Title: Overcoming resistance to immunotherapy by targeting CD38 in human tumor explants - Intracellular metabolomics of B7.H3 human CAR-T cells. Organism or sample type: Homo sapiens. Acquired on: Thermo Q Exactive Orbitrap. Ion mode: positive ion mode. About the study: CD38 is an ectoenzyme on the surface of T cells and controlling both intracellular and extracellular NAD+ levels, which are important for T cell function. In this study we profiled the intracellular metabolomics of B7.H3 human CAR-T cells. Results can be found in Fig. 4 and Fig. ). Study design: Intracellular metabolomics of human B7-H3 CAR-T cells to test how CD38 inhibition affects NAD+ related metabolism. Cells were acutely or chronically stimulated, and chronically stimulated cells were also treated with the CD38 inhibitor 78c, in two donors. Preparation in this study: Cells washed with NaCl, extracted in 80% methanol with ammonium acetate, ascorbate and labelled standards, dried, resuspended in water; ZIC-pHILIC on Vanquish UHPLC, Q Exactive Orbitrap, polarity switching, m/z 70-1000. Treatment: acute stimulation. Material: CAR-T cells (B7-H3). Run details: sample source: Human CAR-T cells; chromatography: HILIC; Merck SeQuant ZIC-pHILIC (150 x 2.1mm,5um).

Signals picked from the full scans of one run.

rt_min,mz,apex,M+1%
5.65,329.096,3.3e5,-
5.65,214.099,2.5e5,-
5.67,184.108,2.2e6,9
5.67,338.146,8.9e5,-
5.67,328.103,3.4e5,-
5.67,226.119,3.2e5,-
5.67,214.180,2.5e5,-
5.67,247.167,2.4e5,-
5.69,307.114,1.1e6,-
5.69,204.133,1.1e6,-
5.69,204.131,9.4e5,-
5.69,205.121,5.8e5,-
5.69,204.139,2.7e5,-
5.71,190.098,6.0e5,-
5.71,324.093,2.7e5,-
5.73,285.108,1.1e6,-
5.73,112.040,8.8e5,-
5.73,286.140,7.6e5,-
5.73,145.061,3.7e5,-
5.73,289.103,2.5e5,-
5.75,230.066,4.3e5,-
5.75,84.045,4.1e5,-
5.75,186.124,3.3e5,-
5.75,164.056,2.8e5,-
5.75,148.054,2.4e5,-
5.77,163.072,1.2e6,-
5.77,275.124,1.1e6,14
5.77,147.077,3.7e5,-
5.77,330.119,3.5e5,-
5.77,145.050,3.3e5,-
5.79,85.028,6.9e5,-
5.79,134.118,2.9e5,-
5.81,162.113,2.4e6,10
5.81,217.118,2.0e6,-
5.83,332.146,3.2e5,-
5.83,320.109,3.0e5,-
5.85,112.051,1.1e6,-
5.85,86.060,7.0e5,-
5.87,158.045,1.7e6,-
5.87,127.062,8.9e5,-
5.87,116.071,3.1e5,-
5.89,195.038,2.1e6,9
5.89,314.135,7.5e5,-
5.89,130.086,4.5e5,-
5.89,185.045,3.5e5,-
5.89,140.034,2.4e5,-
5.91,190.083,8.7e5,-
5.93,203.055,1.4e6,-
5.93,160.133,7.8e5,-
5.93,118.072,4.1e5,-
5.93,106.086,3.5e5,-
5.93,211.012,3.4e5,-
5.93,205.121,2.5e5,-
5.93,270.092,2.4e5,-
5.95,216.070,4.9e5,-
5.95,283.140,2.8e5,-
5.95,232.095,2.4e5,-
5.97,311.168,2.1e6,-
5.97,196.108,1.3e6,-
5.97,307.044,5.5e5,-
5.97,370.234,5.4e5,-
5.97,335.071,2.6e5,-
5.98,269.088,1.8e6,-
5.98,127.073,8.3e5,-
5.98,377.251,4.3e5,-
5.98,176.066,3.0e5,-
6.00,91.107,4.0e5,-
6.00,278.087,3.3e5,-
6.02,235.165,1.1e6,-
6.02,132.108,3.6e5,-
6.02,138.122,3.5e5,-
6.02,178.071,2.4e5,-
6.04,291.070,1.7e6,12
6.04,118.120,9.7e5,-
6.04,195.077,9.1e5,-
6.04,118.072,5.5e5,-
6.04,262.092,3.8e5,-
6.04,141.124,3.1e5,-
6.04,239.103,2.4e5,-
6.06,118.122,7.3e5,-
6.06,118.100,5.9e5,-
6.06,185.165,5.9e5,-
6.06,257.148,5.4e5,-
6.08,118.053,6.1e5,-
6.08,260.124,3.7e5,-
6.10,118.083,2.2e6,-
6.10,90.066,1.0e6,-
6.10,118.079,4.6e5,-
6.10,119.093,4.0e5,-
6.10,118.103,3.1e5,-
6.10,156.042,2.7e5,-
6.12,119.084,1.3e6,-
6.12,248.150,1.2e6,-
6.12,234.918,3.5e5,-
6.12,207.182,2.4e5,-
6.14,331.114,8.8e5,-
6.14,217.104,3.3e5,-
6.14,156.051,3.0e5,-
6.14,280.102,2.5e5,-
6.16,228.098,9.6e5,-
6.18,101.071,1.7e6,-
6.18,259.093,6.8e5,-
6.18,239.066,6.2e5,-
6.18,175.098,5.4e5,-
6.18,174.124,4.5e5,-
6.18,191.093,4.1e5,-
6.20,277.103,1.7e6,14
6.20,171.028,5.8e5,-
6.20,327.103,2.4e5,-
6.22,253.080,1.2e6,9
6.22,239.086,7.6e5,-
6.22,245.066,5.7e5,-
6.22,276.119,5.2e5,-
6.24,185.056,1.3e6,-
6.24,322.107,4.4e5,-
6.24,146.060,3.3e5,-
6.24,153.077,3.0e5,-
6.26,328.121,1.2e6,-
6.28,137.082,2.2e6,-
6.28,140.082,1.9e6,-
6.28,110.071,1.4e6,-
6.28,154.098,1.2e6,-
6.28,122.072,1.2e6,-
6.28,102.066,1.1e6,-
6.28,151.098,1.1e6,-
6.28,179.093,9.0e5,-
6.28,193.109,7.4e5,-
6.28,155.093,7.3e5,-
6.28,167.093,7.0e5,-
6.28,131.082,6.7e5,-
6.28,181.109,6.6e5,-
6.28,117.066,6.3e5,-
6.28,139.098,6.1e5,-
6.28,126.103,5.9e5,-
6.28,138.103,5.8e5,-
6.28,169.109,5.8e5,-
6.28,111.092,5.6e5,-
6.28,145.072,5.5e5,-
6.28,141.077,5.5e5,-
6.28,89.071,5.4e5,-
6.28,183.124,5.1e5,-
6.28,145.097,5.0e5,-
6.28,128.082,4.8e5,-
6.28,203.092,4.6e5,-
6.28,194.104,4.6e5,-
6.28,197.104,4.4e5,-
6.28,208.119,4.3e5,-
6.28,195.088,4.2e5,-
6.28,164.093,3.8e5,-
6.28,223.119,3.1e5,-
6.28,158.093,3.1e5,-
6.28,129.103,3.0e5,-
6.28,189.114,2.8e5,-
6.28,290.269,2.6e5,-
6.28,188.103,2.6e5,-
6.28,216.124,2.6e5,-
6.28,156.113,2.5e5,-
6.28,246.135,2.5e5,-
6.30,154.045,2.5e5,-
6.32,185.065,1.5e6,-
6.32,282.120,6.4e5,-
6.32,177.114,6.0e5,-
6.32,306.080,2.5e5,-
6.32,144.081,2.4e5,-
6.33,90.055,1.5e6,-
6.33,104.053,1.1e6,-
6.33,140.045,9.3e5,-
6.33,204.100,4.8e5,-
6.33,118.065,3.6e5,-
6.35,229.099,5.2e5,-
6.35,200.036,3.0e5,-
6.37,157.097,1.3e6,12
6.37,157.072,7.1e5,-
6.37,107.066,6.9e5,-
6.37,153.114,4.6e5,-
6.37,272.124,4.2e5,-
6.39,118.123,1.2e6,-
6.39,307.076,7.6e5,-
6.39,155.075,5.4e5,-
6.39,281.080,2.7e5,-
6.41,137.071,2.2e6,-
6.41,187.072,9.0e5,-
6.41,203.095,6.1e5,-
6.41,138.055,3.9e5,-
6.41,203.116,2.9e5,-
6.43,206.090,5.5e5,-
6.43,156.067,4.4e5,-
6.47,118.123,1.4e6,-
6.47,208.108,1.2e6,-
6.47,107.061,9.8e5,-
6.47,87.044,2.7e5,-
6.49,273.108,1.8e6,16
6.49,90.092,1.0e6,-
6.49,231.124,5.0e5,-
6.49,330.118,3.9e5,-
6.49,138.055,3.2e5,-
6.49,184.072,2.4e5,-
6.51,73.076,1.0e6,-
6.53,230.103,3.3e5,-
6.55,244.093,1.6e6,10
6.55,178.123,1.0e6,11
6.55,221.113,1.0e6,-
6.55,263.124,5.6e5,-
6.55,317.098,5.2e5,-
6.55,297.108,4.0e5,-
6.55,113.108,2.6e5,-
6.57,72.045,2.6e5,-
6.59,232.082,1.8e6,10
6.59,170.118,1.0e6,-
6.61,216.098,3.1e5,-
6.61,179.082,2.8e5,-
6.63,189.087,1.6e6,9
6.65,136.087,9.0e5,-
6.65,261.108,5.7e5,-
6.69,74.060,6.3e5,-
6.71,204.135,9.6e5,-
6.71,143.082,9.4e5,-
6.71,146.981,9.1e5,-
6.71,127.087,8.6e5,-
6.71,165.103,3.3e5,-
6.71,171.149,3.0e5,-
6.71,255.109,2.8e5,-
6.73,197.093,3.9e5,-
6.75,129.066,6.0e5,-
6.77,177.087,8.2e5,-
6.77,200.103,5.9e5,-
6.77,133.072,5.7e5,-
6.79,152.057,2.0e6,7
6.79,205.105,1.4e6,-
6.79,200.053,6.6e5,-
6.79,249.135,5.4e5,-
6.80,186.160,1.5e6,11
6.80,167.101,8.5e5,-
6.80,174.039,4.1e5,-
6.82,225.135,1.2e6,10
6.82,145.072,7.7e5,-
6.82,104.992,5.2e5,-
6.82,249.154,3.2e5,-
6.82,312.111,3.0e5,-
6.82,165.088,2.5e5,-
6.84,146.045,6.7e5,-
6.84,134.081,4.2e5,-
6.84,268.999,2.7e5,-
6.86,148.097,7.8e5,-
6.86,267.145,2.5e5,-
6.90,202.083,4.9e5,-
6.90,206.078,2.4e5,-
6.92,137.082,4.9e5,-
6.94,144.982,2.3e6,5
6.94,187.108,2.2e6,10
6.94,203.139,8.7e5,-
6.94,183.124,8.5e5,-
6.94,188.056,7.0e5,-
6.94,225.087,5.5e5,-
6.94,194.103,5.1e5,-
6.94,268.129,3.0e5,-
6.96,209.092,8.3e5,-
6.96,157.134,4.0e5,-
6.96,170.129,2.9e5,-
6.96,335.107,2.9e5,-
6.98,130.087,3.3e5,-
6.98,129.102,2.9e5,-
7.00,125.035,1.2e6,-
7.00,211.012,9.9e5,-
7.00,190.083,9.4e5,-
7.00,276.119,7.9e5,-
7.00,236.064,6.7e5,-
7.00,196.004,6.3e5,-
7.00,328.160,5.6e5,-
7.00,166.061,4.5e5,-
7.00,226.119,4.2e5,-
7.00,218.114,2.9e5,-
7.00,132.095,2.5e5,-
7.00,140.002,2.4e5,-
7.02,243.061,1.5e6,13
7.02,186.088,7.5e5,-
7.02,164.092,4.4e5,-
7.02,342.130,3.9e5,-
7.02,186.124,3.6e5,-
7.02,367.086,3.4e5,-
7.02,184.145,2.6e5,-
7.04,260.124,7.6e5,-
7.06,165.051,1.5e6,-
7.06,181.029,8.9e5,-
7.08,262.129,1.5e6,13
7.08,201.040,6.6e5,-
7.08,244.129,6.0e5,-
7.08,331.064,5.1e5,-
7.08,269.125,4.9e5,-
7.08,142.134,4.6e5,-
7.08,174.014,3.8e5,-
7.08,289.041,2.8e5,-
7.08,169.097,2.6e5,-
7.10,286.104,1.3e6,-
7.10,267.059,1.0e6,-
7.10,300.057,6.2e5,-
7.10,246.074,4.6e5,-
7.10,319.052,4.6e5,-
7.10,239.107,3.6e5,-
7.10,361.124,2.4e5,-
7.12,278.075,2.3e6,11
7.12,284.134,7.6e5,-
7.12,272.088,6.9e5,-
7.12,162.076,6.2e5,-
7.12,271.091,4.8e5,-
7.12,312.120,4.8e5,-
7.12,303.119,4.1e5,-
7.12,328.114,3.5e5,-
7.12,297.069,3.3e5,-
7.12,275.124,3.3e5,-
7.12,356.157,3.1e5,-
7.12,333.129,2.8e5,-
7.12,309.119,2.6e5,-
7.12,300.119,2.4e5,-
7.14,228.098,2.4e6,10
7.14,199.072,2.3e6,-
7.14,154.050,2.3e6,-
7.14,171.077,2.2e6,11
7.14,214.071,2.2e6,10
7.14,172.024,2.1e6,-
7.14,339.130,2.0e6,13
7.14,220.082,1.6e6,-
7.14,274.140,1.6e6,-
7.14,149.071,1.4e6,-
7.14,289.103,1.3e6,-
7.14,121.076,1.2e6,-
7.14,295.115,1.1e6,-
7.14,386.120,1.1e6,-
7.14,109.040,1.1e6,-
7.14,124.063,1.1e6,-
7.14,322.104,1.1e6,18
7.14,273.072,1.0e6,-
7.14,259.093,9.3e5,-
7.14,328.103,8.5e5,-
7.14,261.145,8.4e5,-
7.14,316.114,8.3e5,-
7.14,317.098,8.0e5,-
7.14,121.040,7.9e5,-
7.14,113.035,7.6e5,-
7.14,194.093,7.4e5,-
7.14,274.104,7.3e5,-
7.14,357.141,7.2e5,-
7.14,239.067,6.9e5,-
7.14,222.097,6.7e5,-
7.14,298.104,5.7e5,-
7.14,211.072,5.5e5,-
7.14,255.109,5.4e5,-
7.14,338.099,5.3e5,-
7.14,227.067,5.3e5,-
7.14,387.104,5.2e5,-
7.14,467.181,5.2e5,-
7.14,243.098,5.2e5,-
7.14,248.077,4.5e5,-
7.14,241.082,4.4e5,-
7.14,174.076,4.4e5,-
7.14,337.114,4.3e5,-
7.14,296.098,4.3e5,-
7.14,155.045,4.2e5,-
7.14,151.087,4.1e5,-
7.14,362.146,4.1e5,-
7.14,108.068,4.1e5,-
7.14,401.072,3.9e5,-
7.14,354.103,3.9e5,-
7.14,359.109,3.9e5,-
7.14,375.103,3.7e5,-
7.14,226.082,3.7e5,-
7.14,356.109,3.7e5,-
7.14,279.059,3.5e5,-
7.14,224.077,3.5e5,-
7.14,192.051,3.4e5,-
7.14,298.054,3.3e5,-
7.14,428.142,3.3e5,-
7.14,378.114,3.2e5,-
7.14,404.131,3.2e5,-
7.14,344.109,3.1e5,-
7.14,341.098,3.1e5,-
7.14,258.109,2.7e5,-
7.14,144.066,2.6e5,-
7.14,252.098,2.6e5,-
7.14,310.067,2.6e5,-
7.14,267.097,2.5e5,-
7.14,268.093,2.4e5,-
7.16,285.120,1.8e6,13
7.16,238.082,1.7e6,-
7.16,391.087,1.0e6,-
7.16,195.077,1.0e6,-
7.16,196.108,9.8e5,-
7.16,179.043,8.2e5,-
7.16,353.119,7.5e5,-
7.16,172.061,5.8e5,-
7.16,327.130,5.3e5,-
7.16,213.033,5.1e5,-
7.16,296.149,5.0e5,-
7.16,194.066,5.0e5,-
7.16,290.135,4.9e5,-
7.16,200.056,4.9e5,-
7.16,315.119,4.8e5,-
7.16,126.055,4.4e5,-
7.16,206.066,4.2e5,-
7.16,296.124,4.0e5,-
